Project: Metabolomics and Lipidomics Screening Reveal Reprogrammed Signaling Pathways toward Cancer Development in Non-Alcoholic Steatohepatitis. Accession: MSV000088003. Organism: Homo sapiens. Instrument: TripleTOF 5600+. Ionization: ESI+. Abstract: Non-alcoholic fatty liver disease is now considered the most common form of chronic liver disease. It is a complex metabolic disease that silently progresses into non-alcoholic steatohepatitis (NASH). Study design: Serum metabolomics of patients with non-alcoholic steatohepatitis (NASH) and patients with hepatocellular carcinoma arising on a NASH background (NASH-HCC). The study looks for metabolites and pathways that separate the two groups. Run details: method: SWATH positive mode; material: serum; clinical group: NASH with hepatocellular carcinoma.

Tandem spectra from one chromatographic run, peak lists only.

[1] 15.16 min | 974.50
```
(416.211 999)
(120.082 414)
(969.578 379)
(702.341 362)
(972.599 332)
(958.173 329)
(288.157 327)
(959.461 312)
(970.585 307)
(248.127 280)
(136.075 275)
(966.506 267)
(417.219 261)
(398.198 253)
(965.498 244)
(964.828 243)
(971.543 236)
(740.302 233)
(147.076 232)
(815.436 231)
(956.574 227)
(959.747 226)
(945.499 225)
```

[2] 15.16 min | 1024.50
```
(416.215 999)
(1001.500 471)
(702.332 396)
(1020.401 344)
(1013.619 316)
(1004.043 300)
(1021.622 288)
(1000.914 286)
(120.080 265)
(1007.442 259)
(1015.879 254)
(398.200 237)
(288.155 231)
(544.268 227)
(136.077 222)
(816.424 222)
(1011.257 220)
(1020.221 220)
(1009.526 219)
(248.123 218)
(1017.519 214)
(1019.853 213)
(703.335 206)
```

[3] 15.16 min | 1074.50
```
(1066.530 999)
(416.219 720)
(1054.689 657)
(1052.538 653)
(1057.675 630)
(1056.579 541)
(1056.949 539)
(1052.077 525)
(1064.525 478)
(1054.506 478)
(702.339 452)
(1058.426 415)
(1063.490 414)
(1043.579 387)
(1061.084 377)
(1051.517 375)
(1061.544 365)
(1057.602 365)
(1052.286 365)
(1055.126 352)
(1053.905 351)
(1056.317 350)
(1051.840 350)
(1051.425 350)
(136.075 344)
(1053.447 339)
(1055.277 328)
(1067.503 327)
```

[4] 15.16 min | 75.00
```
(59.049 999)
(69.044 271)
(53.002 179)
(60.051 169)
(70.062 123)
(60.078 108)
(53.038 89)
(61.038 77)
(67.053 66)
(72.089 62)
(72.041 55)
(55.053 55)
(51.022 53)
(58.867 45)
```

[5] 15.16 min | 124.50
```
(118.085 999)
(58.064 576)
(59.048 376)
(65.038 310)
(73.063 308)
(59.072 233)
(72.080 210)
(91.054 182)
(121.028 173)
(121.087 150)
(77.036 142)
(114.089 137)
(119.088 128)
(84.958 126)
(107.076 124)
(79.053 121)
(122.096 119)
(67.047 95)
(106.064 85)
(109.010 82)
(108.079 82)
(70.063 80)
(93.058 72)
(117.064 67)
(100.075 66)
(69.070 65)
(60.042 65)
(115.052 62)
```

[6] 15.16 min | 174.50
```
(158.154 999)
(149.025 853)
(135.046 488)
(73.064 452)
(163.040 386)
(163.131 342)
(135.106 312)
(129.067 300)
(172.108 249)
(158.097 247)
(161.092 241)
(162.114 235)
(133.104 232)
(107.050 220)
(107.087 208)
(151.105 206)
(77.037 202)
(91.054 198)
(121.101 197)
(171.153 184)
(170.097 175)
(117.061 175)
(105.071 173)
(118.069 170)
(81.069 167)
(150.032 165)
(157.088 161)
(84.958 155)
```

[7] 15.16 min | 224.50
```
(149.023 999)
(205.159 822)
(220.181 434)
(159.065 403)
(203.145 250)
(219.175 249)
(175.149 244)
(91.052 226)
(177.128 224)
(165.056 211)
(207.162 199)
(73.065 188)
(177.055 184)
(129.069 183)
(57.069 176)
(217.109 169)
(179.105 157)
(147.112 156)
(141.000 156)
(221.151 156)
(155.076 156)
(145.101 155)
(81.069 153)
(95.084 151)
(77.038 151)
(178.130 149)
(133.101 148)
(93.069 146)
```

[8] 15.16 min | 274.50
```
(149.024 999)
(256.301 206)
(150.027 146)
(201.049 63)
(205.087 59)
```

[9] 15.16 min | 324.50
```
(312.321 999)
(314.341 859)
(209.118 691)
(98.982 587)
(303.230 558)
(277.213 478)
(237.111 474)
(313.331 346)
(287.202 346)
(311.185 340)
(191.180 339)
(174.992 313)
(285.212 291)
(121.100 267)
(321.243 256)
(255.132 255)
(309.207 251)
(112.894 243)
(135.116 217)
(295.227 210)
(119.084 204)
(173.133 199)
(304.236 198)
(81.068 193)
(239.127 189)
(161.129 189)
(95.085 188)
(317.114 186)
```

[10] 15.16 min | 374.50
```
(351.193 999)
(105.070 702)
(361.234 555)
(149.025 419)
(357.279 316)
(367.187 290)
(353.204 287)
(355.073 285)
(365.165 245)
(362.238 192)
(371.105 188)
(121.064 164)
(129.057 159)
(363.235 154)
(354.239 152)
(352.198 143)
(358.289 121)
(267.000 120)
(355.187 118)
(167.034 112)
(355.249 112)
(343.228 110)
(356.082 109)
(368.278 108)
(147.066 107)
(185.083 105)
(259.171 101)
(359.211 101)
```

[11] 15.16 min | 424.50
```
(409.164 999)
(387.181 976)
(105.070 505)
(410.162 395)
(267.122 373)
(121.065 362)
(388.182 302)
(357.282 270)
(414.299 253)
(419.234 252)
(185.117 230)
(147.065 167)
(415.288 157)
(341.191 140)
(393.264 114)
(404.215 112)
(298.213 111)
(413.224 110)
(405.190 106)
(408.251 101)
(417.211 99)
(411.123 99)
(315.252 96)
(112.895 96)
(285.134 94)
(411.289 93)
(415.199 93)
(369.159 90)
```

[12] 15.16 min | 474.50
```
(445.122 999)
(453.169 990)
(429.087 831)
(341.021 737)
(458.350 598)
(446.124 422)
(467.284 409)
(430.092 396)
(459.210 378)
(471.275 322)
(457.265 317)
(461.229 309)
(447.120 305)
(464.295 300)
(460.314 299)
(455.269 298)
(465.263 297)
(147.065 289)
(221.085 275)
(472.318 266)
(414.300 258)
(469.282 251)
(462.152 236)
(431.089 232)
(369.125 223)
(463.249 222)
(455.204 220)
(459.294 203)
```

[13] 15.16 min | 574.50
```
(563.317 999)
(559.301 919)
(557.317 839)
(561.320 674)
(555.271 618)
(551.295 602)
(567.266 599)
(561.203 543)
(571.315 535)
(560.312 517)
(570.397 471)
(566.325 454)
(553.276 450)
(184.073 439)
(554.264 438)
(571.250 431)
(367.328 429)
(565.305 429)
(568.309 428)
(464.279 423)
(563.218 416)
(369.311 388)
(564.347 388)
(562.257 386)
(556.351 374)
(572.312 367)
(567.348 365)
(569.208 352)
```

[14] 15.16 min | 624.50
```
(610.184 999)
(611.181 684)
(355.069 488)
(612.187 438)
(615.315 368)
(603.321 302)
(377.305 210)
(607.352 193)
(605.328 173)
(601.313 168)
(315.169 161)
(613.200 159)
(616.316 148)
(480.245 145)
(313.153 143)
(613.321 142)
(299.140 133)
(221.085 131)
(619.334 126)
(611.333 118)
(621.389 118)
(356.077 115)
(608.345 114)
(612.348 114)
(359.296 109)
(601.182 102)
(621.289 102)
(617.358 101)
```

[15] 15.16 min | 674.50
```
(661.397 999)
(429.085 833)
(659.359 809)
(671.341 746)
(665.344 740)
(663.357 726)
(655.357 686)
(481.145 662)
(669.307 658)
(443.316 551)
(652.376 547)
(665.271 518)
(668.282 518)
(304.235 515)
(653.370 514)
(662.414 499)
(655.243 479)
(239.152 434)
(654.378 429)
(651.377 427)
(355.074 418)
(670.369 415)
(663.418 414)
(669.239 414)
(657.347 412)
(341.023 409)
(430.087 403)
(480.143 397)
```

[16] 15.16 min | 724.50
```
(709.378 999)
(425.141 767)
(705.413 765)
(409.162 674)
(715.397 652)
(717.404 652)
(713.338 620)
(702.452 587)
(713.415 531)
(711.331 529)
(722.445 491)
(718.401 474)
(701.405 470)
(707.344 454)
(702.240 425)
(716.407 416)
(706.406 412)
(426.147 410)
(714.333 397)
(700.459 394)
(668.347 386)
(720.424 384)
(712.434 383)
(703.394 381)
(710.289 368)
(706.300 366)
(703.319 338)
(704.343 337)
```

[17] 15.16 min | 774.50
```
(409.165 999)
(758.226 743)
(760.220 722)
(759.233 698)
(755.371 471)
(769.416 464)
(425.133 456)
(772.535 455)
(767.437 451)
(763.404 418)
(768.478 374)
(754.396 348)
(741.804 344)
(764.349 340)
(771.388 315)
(756.336 314)
(758.467 314)
(763.507 314)
(751.606 313)
(410.156 291)
(762.231 282)
(752.806 280)
(759.348 270)
(763.269 269)
(752.474 269)
(770.498 249)
(751.294 246)
(765.284 237)
```

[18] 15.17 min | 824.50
```
(816.556 999)
(425.135 590)
(807.390 426)
(817.580 372)
(817.406 325)
(811.408 261)
(426.137 252)
(814.956 238)
(815.437 237)
(802.409 235)
(812.431 230)
(816.432 229)
(808.374 220)
(503.311 218)
(808.809 213)
(427.142 212)
(120.079 207)
(821.550 207)
(819.407 206)
(416.214 204)
(818.508 198)
(409.162 197)
(800.868 196)
(821.324 190)
(805.411 188)
(801.393 187)
(804.292 172)
(740.369 166)
```

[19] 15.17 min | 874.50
```
(860.583 999)
(861.604 831)
(856.554 816)
(416.212 628)
(851.454 608)
(859.284 601)
(852.419 550)
(120.081 459)
(858.959 407)
(866.459 398)
(854.306 380)
(136.075 369)
(861.826 348)
(864.984 324)
(850.854 322)
(863.627 310)
(854.789 309)
(844.455 307)
(864.395 301)
(857.509 299)
(871.260 289)
(863.459 289)
(865.415 288)
(862.462 287)
(867.436 278)
(869.457 265)
```

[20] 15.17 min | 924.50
```
(416.213 999)
(904.624 666)
(915.537 574)
(922.004 551)
(917.283 548)
(920.734 488)
(908.208 486)
(906.280 485)
(120.083 383)
(922.539 367)
(905.634 365)
(918.487 364)
(905.472 364)
(702.346 363)
(136.075 343)
(911.235 340)
(864.238 331)
(909.558 329)
(913.218 316)
(917.132 315)
(912.114 314)
(920.539 304)
(921.462 294)
(906.440 291)
(918.206 291)
(901.014 290)
(870.250 283)
(913.402 280)
```

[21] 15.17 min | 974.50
```
(416.214 999)
(966.583 734)
(702.347 472)
(952.487 446)
(972.122 438)
(969.622 426)
(961.504 413)
(248.122 392)
(955.525 333)
(968.419 320)
(953.013 318)
(970.579 311)
(120.080 304)
(972.011 300)
(956.122 297)
(816.449 295)
(288.160 295)
(136.074 294)
(740.311 292)
(964.516 288)
(965.446 287)
(960.155 287)
(967.585 287)
(953.446 285)
(898.236 277)
(971.120 275)
(950.444 274)
```

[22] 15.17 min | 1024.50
```
(416.213 999)
(702.336 615)
(1007.647 475)
(248.123 387)
(1019.494 384)
(1009.561 384)
(1017.072 365)
(120.078 359)
(1015.575 359)
(1018.413 349)
(1017.388 346)
(1014.605 340)
(1012.776 338)
(1004.524 319)
(288.154 313)
(1013.611 284)
(270.140 280)
(136.073 278)
(1021.677 274)
(1014.013 273)
(1021.093 268)
(147.075 262)
(1011.544 256)
(1013.528 255)
(1005.846 255)
(1000.565 255)
(1012.464 254)
```

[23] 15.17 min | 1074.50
```
(416.213 999)
(1059.963 539)
(1057.857 525)
(1057.629 519)
(1072.530 492)
(1057.485 456)
(1053.230 434)
(1058.029 426)
(1060.592 403)
(1070.637 384)
(1051.447 382)
(1059.453 372)
(1052.173 370)
(1067.413 364)
(1054.130 350)
(1053.604 350)
(1072.062 332)
(1058.954 330)
(1050.925 320)
(398.207 313)
(1071.482 311)
(1056.039 310)
(1064.574 301)
(1055.675 300)
(1058.251 300)
(1056.596 290)
(1059.089 290)
(1068.610 289)
```

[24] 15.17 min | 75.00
```
(59.049 999)
(69.044 263)
(60.047 168)
(53.000 166)
(61.028 132)
(72.044 99)
(53.038 91)
(55.054 82)
(70.064 62)
(61.040 46)
```

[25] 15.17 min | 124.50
```
(118.087 999)
(58.066 882)
(65.039 434)
(59.050 372)
(121.030 364)
(73.065 249)
(89.058 238)
(77.040 197)
(72.081 172)
(91.056 166)
(59.072 149)
(108.084 134)
(122.097 130)
(78.042 129)
(107.066 127)
(114.092 119)
(79.056 114)
(121.081 111)
(120.084 98)
(93.033 92)
(62.930 90)
(94.060 82)
(109.014 82)
(90.049 80)
(70.066 80)
(67.055 79)
(92.052 75)
(93.056 70)
```

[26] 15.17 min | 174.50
```
(149.025 999)
(158.156 899)
(161.101 474)
(157.093 381)
(91.055 367)
(169.085 361)
(135.104 354)
(105.068 300)
(135.046 295)
(128.063 295)
(133.066 278)
(163.132 259)
(163.040 251)
(162.111 250)
(150.025 249)
(115.056 239)
(107.050 183)
(130.072 181)
(121.031 174)
(152.143 173)
(153.131 171)
(65.039 169)
(121.096 167)
(120.084 167)
(73.066 152)
(150.125 148)
(151.099 148)
(171.147 141)
```

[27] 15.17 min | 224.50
```
(205.158 999)
(149.023 884)
(220.184 368)
(159.067 309)
(206.159 280)
(165.055 230)
(145.097 229)
(217.104 217)
(91.053 192)
(177.127 188)
(79.054 174)
(81.069 170)
(77.037 170)
(203.137 164)
(57.069 159)
(69.069 154)
(129.069 153)
(121.101 152)
(140.999 147)
(93.069 140)
(147.111 138)
(222.112 137)
(193.156 136)
(207.160 132)
(211.165 130)
(209.151 129)
(155.071 128)
(55.052 126)
```

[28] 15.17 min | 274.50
```
(149.023 999)
(256.299 181)
(150.026 131)
(205.086 80)
(270.283 46)
(257.303 41)
```

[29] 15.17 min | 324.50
```
(312.324 999)
(314.344 836)
(311.187 722)
(98.984 676)
(303.229 668)
(277.215 659)
(209.117 576)
(237.113 554)
(174.993 418)
(191.178 377)
(301.214 315)
(321.241 306)
(121.102 296)
(315.336 284)
(317.113 271)
(233.152 265)
(285.214 257)
(289.204 234)
(283.187 233)
(318.277 219)
(313.327 219)
(81.069 218)
(307.259 216)
(273.186 216)
(287.205 216)
(309.186 211)
(294.214 205)
(255.124 203)
```

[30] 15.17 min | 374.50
```
(105.070 999)
(351.194 850)
(361.234 499)
(357.281 490)
(149.022 438)
(367.202 355)
(355.072 267)
(365.170 237)
(356.284 193)
(354.224 193)
(352.196 186)
(267.001 181)
(358.292 168)
(121.064 167)
(353.207 143)
(106.075 135)
(353.239 127)
(368.196 127)
(369.176 120)
(363.160 120)
(366.166 117)
(362.237 117)
(371.109 115)
(119.051 114)
(112.896 112)
(355.229 103)
(281.045 102)
(129.055 101)
```

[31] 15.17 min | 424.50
```
(409.162 999)
(387.181 779)
(105.069 385)
(415.267 328)
(388.183 321)
(121.065 289)
(267.126 259)
(410.170 230)
(414.307 214)
(357.278 196)
(411.264 146)
(405.207 141)
(416.224 125)
(409.251 116)
(413.242 116)
(407.204 105)
(147.066 103)
(422.285 101)
(285.132 101)
(400.308 100)
(112.898 99)
(405.255 99)
(407.277 96)
(119.087 92)
(406.259 88)
(419.243 87)
(411.133 86)
(410.257 86)
```

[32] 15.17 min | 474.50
```
(453.173 999)
(445.116 884)
(341.013 739)
(458.347 697)
(463.241 634)
(429.089 599)
(455.244 569)
(472.314 552)
(464.283 514)
(446.121 349)
(457.271 348)
(451.267 345)
(468.279 325)
(459.194 318)
(471.273 316)
(465.277 309)
(460.315 297)
(469.290 289)
(451.203 288)
(466.268 288)
(467.284 283)
(447.120 267)
(414.295 252)
(342.018 247)
(470.330 242)
(461.224 240)
(461.284 234)
(454.329 228)
```

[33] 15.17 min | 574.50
```
(571.316 999)
(569.293 789)
(565.283 764)
(570.334 711)
(561.314 693)
(562.345 672)
(551.251 663)
(559.312 611)
(563.249 570)
(557.299 566)
(184.072 547)
(563.312 444)
(553.309 406)
(552.307 405)
(572.332 369)
(367.333 368)
(558.304 363)
(559.184 360)
(551.344 338)
(569.195 331)
(564.337 330)
(401.326 326)
(359.291 318)
(399.313 298)
(556.434 294)
(561.244 294)
(499.362 290)
(568.322 286)
```

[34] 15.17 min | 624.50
```
(610.186 999)
(611.185 736)
(612.174 662)
(355.072 659)
(615.310 462)
(603.325 453)
(613.325 445)
(617.343 427)
(315.171 340)
(313.156 324)
(616.328 321)
(601.314 310)
(619.323 263)
(608.377 242)
(611.326 240)
(604.305 238)
(607.355 231)
(621.383 223)
(480.259 222)
(606.380 212)
(601.169 200)
(613.194 198)
(605.339 197)
(317.185 191)
(377.302 176)
(301.153 173)
(356.072 167)
(413.335 166)
```

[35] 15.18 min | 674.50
```
(654.389 999)
(652.369 984)
(663.391 881)
(657.352 861)
(429.090 828)
(443.310 752)
(651.301 735)
(669.239 725)
(659.320 663)
(665.271 631)
(481.133 615)
(664.323 595)
(668.368 579)
(667.283 578)
(661.333 577)
(341.016 556)
(655.382 556)
(659.431 553)
(480.122 551)
(667.400 542)
(287.206 498)
(671.321 488)
(662.329 466)
(660.425 466)
(660.335 465)
(651.359 464)
(656.317 463)
(482.133 431)
```

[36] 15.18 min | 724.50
```
(425.138 999)
(409.164 669)
(722.432 568)
(710.413 375)
(719.361 359)
(713.328 346)
(712.443 286)
(721.410 277)
(708.362 275)
(702.422 275)
(705.419 275)
(711.387 266)
(703.331 264)
(410.172 254)
(707.388 247)
(497.346 246)
(709.429 246)
(703.404 236)
(706.508 236)
(711.287 235)
(426.139 221)
(700.440 215)
(709.262 215)
(704.332 215)
(701.433 214)
(717.343 208)
(707.308 206)
(701.223 206)
```

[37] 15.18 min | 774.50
```
(409.163 999)
(772.531 981)
(755.376 918)
(758.222 903)
(759.378 753)
(759.228 723)
(760.229 643)
(764.407 642)
(410.165 521)
(425.132 517)
(765.368 511)
(767.380 480)
(757.365 458)
(769.381 428)
(751.396 423)
(761.222 411)
(757.405 394)
(771.318 363)
(766.482 363)
(763.376 361)
(756.356 360)
(754.379 360)
(758.412 359)
(737.474 341)
(769.487 332)
(751.626 328)
(753.354 327)
(696.379 313)
```

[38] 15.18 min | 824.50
```
(816.581 999)
(425.137 989)
(807.446 760)
(817.578 559)
(816.379 507)
(818.402 400)
(813.407 385)
(812.536 351)
(809.385 351)
(804.406 350)
(805.420 337)
(416.215 330)
(821.386 305)
(803.322 300)
(426.145 300)
(820.944 293)
(810.381 290)
(801.447 287)
(820.505 280)
(813.502 279)
(808.361 277)
(801.509 276)
(409.159 275)
(803.502 265)
(814.517 255)
```

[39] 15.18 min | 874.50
```
(860.594 999)
(866.419 810)
(859.282 789)
(120.080 680)
(863.839 628)
(860.275 548)
(804.858 526)
(870.482 518)
(861.559 516)
(416.216 504)
(863.011 499)
(136.077 494)
(863.345 483)
(865.532 482)
(853.484 466)
(861.320 466)
(861.417 419)
(869.946 418)
(736.362 416)
(863.450 416)
(702.349 407)
(858.573 403)
(861.122 388)
(865.124 385)
(869.303 355)
(860.429 352)
(862.482 339)
(857.472 337)
```

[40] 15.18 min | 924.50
```
(416.218 999)
(921.503 693)
(904.626 587)
(922.017 581)
(907.301 444)
(917.296 444)
(910.740 443)
(918.597 443)
(918.013 410)
(702.342 400)
(703.343 390)
(917.475 357)
(906.242 332)
(891.046 330)
(915.463 311)
(906.483 299)
(120.081 299)
(915.729 287)
(914.990 287)
(147.077 286)
(898.298 284)
(248.126 279)
(270.144 279)
(794.308 268)
(905.769 266)
(903.446 264)
(907.458 264)
(750.365 263)
```

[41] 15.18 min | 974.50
```
(416.215 999)
(702.348 581)
(972.151 419)
(950.384 382)
(969.586 335)
(953.542 331)
(120.079 313)
(959.466 302)
(288.153 282)
(136.074 273)
(816.396 272)
(960.380 250)
(963.514 250)
(398.189 249)
(703.351 247)
(248.124 223)
(970.599 221)
(965.556 220)
```

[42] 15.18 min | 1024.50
```
(416.209 999)
(1010.546 626)
(248.124 353)
(1014.026 352)
(288.154 345)
(1007.469 340)
(1014.568 333)
(1013.019 331)
(702.337 317)
(1018.831 315)
(1004.025 311)
(574.281 307)
(1012.829 304)
(999.010 293)
(1020.621 286)
(544.272 285)
(1018.323 285)
(1002.518 274)
(1021.825 267)
(1015.069 266)
(1017.153 266)
(1004.331 264)
(1009.372 264)
(1005.513 263)
```

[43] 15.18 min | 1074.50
```
(416.213 999)
(1051.519 795)
(1058.631 754)
(1054.678 654)
(702.347 640)
(1069.339 542)
(1060.528 499)
(1055.617 497)
(1044.548 480)
(1065.504 469)
(1062.566 443)
(1056.188 442)
(703.350 430)
(1050.705 423)
(1054.540 413)
(1067.208 398)
(288.153 380)
(1069.924 370)
(1053.854 369)
(1056.577 369)
(1055.264 368)
(1054.976 367)
(1067.545 359)
(1060.624 356)
(1060.767 356)
(1053.578 354)
(1042.173 352)
(1057.867 341)
```

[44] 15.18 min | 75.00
```
(59.049 999)
(69.043 252)
(53.000 160)
(61.031 136)
(60.055 135)
(70.063 97)
(60.079 95)
(53.035 75)
(73.063 55)
(51.024 51)
(68.049 42)
(58.864 41)
```

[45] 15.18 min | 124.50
```
(118.087 999)
(58.066 726)
(59.050 492)
(65.039 374)
(121.031 287)
(91.055 240)
(122.097 237)
(73.065 230)
(59.073 203)
(93.056 185)
(72.081 172)
(77.039 172)
(108.083 135)
(70.066 133)
(103.053 123)
(79.053 108)
(67.053 107)
(115.056 100)
(106.067 96)
(109.008 87)
(69.072 85)
(119.091 78)
(57.067 75)
(112.040 69)
(61.031 66)
(89.068 66)
(112.095 59)
(71.052 55)
```

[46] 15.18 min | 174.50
```
(158.155 999)
(149.024 733)
(135.042 397)
(157.098 370)
(135.103 283)
(163.117 266)
(73.064 254)
(132.081 252)
(170.102 242)
(162.111 229)
(156.082 201)
(77.039 198)
(171.092 195)
(65.039 187)
(163.039 185)
(121.027 184)
(107.051 179)
(130.073 178)
(172.108 174)
(133.059 173)
(155.082 166)
(59.049 160)
(84.960 160)
(107.075 156)
(116.063 156)
(141.070 151)
(79.052 149)
(149.122 148)
```

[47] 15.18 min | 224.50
```
(149.022 999)
(205.160 707)
(159.066 299)
(207.168 251)
(220.182 236)
(206.163 230)
(129.063 228)
(158.028 205)
(165.053 200)
(133.100 193)
(213.159 172)
(95.086 170)
(161.129 165)
(222.111 154)
(149.132 151)
(177.054 148)
(217.104 147)
(119.084 145)
(73.064 143)
(219.180 132)
(214.091 130)
(195.125 129)
(91.053 127)
(81.069 127)
(121.030 126)
(131.084 119)
(177.128 118)
(121.099 118)
```

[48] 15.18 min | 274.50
```
(149.023 999)
(256.299 204)
(150.025 121)
(205.086 57)
(257.301 44)
```

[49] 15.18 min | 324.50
```
(314.340 999)
(312.324 632)
(98.983 624)
(237.110 536)
(277.219 484)
(303.229 365)
(209.119 345)
(311.184 325)
(285.214 254)
(287.207 240)
(301.142 235)
(174.990 233)
(279.234 218)
(313.328 211)
(318.283 203)
(251.000 202)
(321.246 198)
(135.115 198)
(317.118 197)
(307.245 188)
(295.227 180)
(191.178 173)
(199.164 172)
(112.893 172)
(311.262 170)
(95.084 168)
(119.081 167)
(321.149 162)
```

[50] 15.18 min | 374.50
```
(351.197 999)
(149.025 755)
(105.070 720)
(361.235 710)
(367.177 634)
(355.071 485)
(357.281 349)
(365.179 331)
(353.198 250)
(352.200 249)
(371.103 233)
(362.246 220)
(281.047 207)
(121.065 203)
(267.002 203)
(345.239 198)
(343.224 176)
(364.258 175)
(356.283 168)
(335.248 168)
(129.057 161)
(167.034 160)
(341.120 160)
(356.070 152)
(358.294 152)
(355.238 152)
(350.283 151)
(325.190 150)
```

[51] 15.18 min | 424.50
```
(409.166 999)
(387.184 638)
(410.169 349)
(105.070 270)
(185.118 249)
(121.065 218)
(267.123 193)
(414.304 192)
(417.209 164)
(388.183 148)
(419.234 147)
(357.282 134)
(415.295 129)
(411.195 122)
(147.065 116)
(421.239 115)
(422.266 113)
(411.131 109)
(413.266 92)
(285.142 91)
(415.246 90)
(416.286 90)
(400.182 86)
(401.178 81)
(415.192 81)
(407.225 78)
(405.237 76)
(404.197 75)
```
